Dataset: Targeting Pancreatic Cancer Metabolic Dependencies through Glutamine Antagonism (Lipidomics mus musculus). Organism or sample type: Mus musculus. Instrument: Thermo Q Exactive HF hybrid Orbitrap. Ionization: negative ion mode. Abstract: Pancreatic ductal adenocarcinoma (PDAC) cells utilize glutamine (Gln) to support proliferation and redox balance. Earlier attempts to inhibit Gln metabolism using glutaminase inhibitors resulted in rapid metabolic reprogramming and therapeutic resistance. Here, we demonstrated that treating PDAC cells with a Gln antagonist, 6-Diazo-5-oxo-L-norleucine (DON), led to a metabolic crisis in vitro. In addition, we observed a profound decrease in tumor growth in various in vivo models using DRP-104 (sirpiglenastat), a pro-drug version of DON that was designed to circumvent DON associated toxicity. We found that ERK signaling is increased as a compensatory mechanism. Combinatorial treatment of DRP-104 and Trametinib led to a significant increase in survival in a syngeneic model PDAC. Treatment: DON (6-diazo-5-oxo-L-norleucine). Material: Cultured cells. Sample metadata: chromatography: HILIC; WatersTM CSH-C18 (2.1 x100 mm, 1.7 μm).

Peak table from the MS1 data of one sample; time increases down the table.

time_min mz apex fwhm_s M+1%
19.13 431.2766 7.5e3 7 -
19.13 404.2657 7.3e3 7 -
19.13 454.2565 7.3e3 5 -
19.13 402.2501 7.2e3 8 -
19.13 419.2768 7.2e3 7 -
19.13 387.2141 7.1e3 9 -
19.13 426.2252 7.0e3 7 -
19.13 391.2454 7.0e3 9 -
19.13 372.2034 6.9e3 9 -
19.13 455.2513 6.9e3 9 -
19.13 446.2512 6.9e3 5 -
19.13 486.2825 6.9e3 5 -
19.13 472.2668 6.9e3 7 -
19.13 404.2297 6.7e3 7 -
19.13 370.1987 6.7e3 7 -
19.13 418.2454 6.6e3 5 -
19.13 363.2141 6.4e3 13 -
19.13 457.2926 6.4e3 7 -
19.13 456.2721 6.3e3 9 -
19.13 413.2299 6.3e3 5 -
19.13 400.2345 6.3e3 8 -
19.13 372.2396 6.3e3 7 -
19.13 460.2670 6.2e3 7 -
19.13 413.2044 6.2e3 7 -
19.13 388.2458 6.2e3 11 -
19.13 415.2203 6.2e3 9 -
19.13 405.2611 6.2e3 8 -
19.13 399.2140 6.2e3 4 -
19.13 458.2876 6.2e3 5 -
19.13 354.2287 6.1e3 8 -
19.13 438.2613 6.1e3 11 -
19.13 351.2292 6.1e3 9 -
19.13 397.2094 6.0e3 8 -
19.15 474.9646 5.4e4 5 -
19.15 404.9223 3.8e4 5 -
19.15 623.8820 3.7e4 5 -
19.15 405.9302 3.3e4 7 -
19.15 432.9540 3.2e4 5 -
19.15 418.9384 2.4e4 7 -
19.15 390.9069 2.0e4 4 -
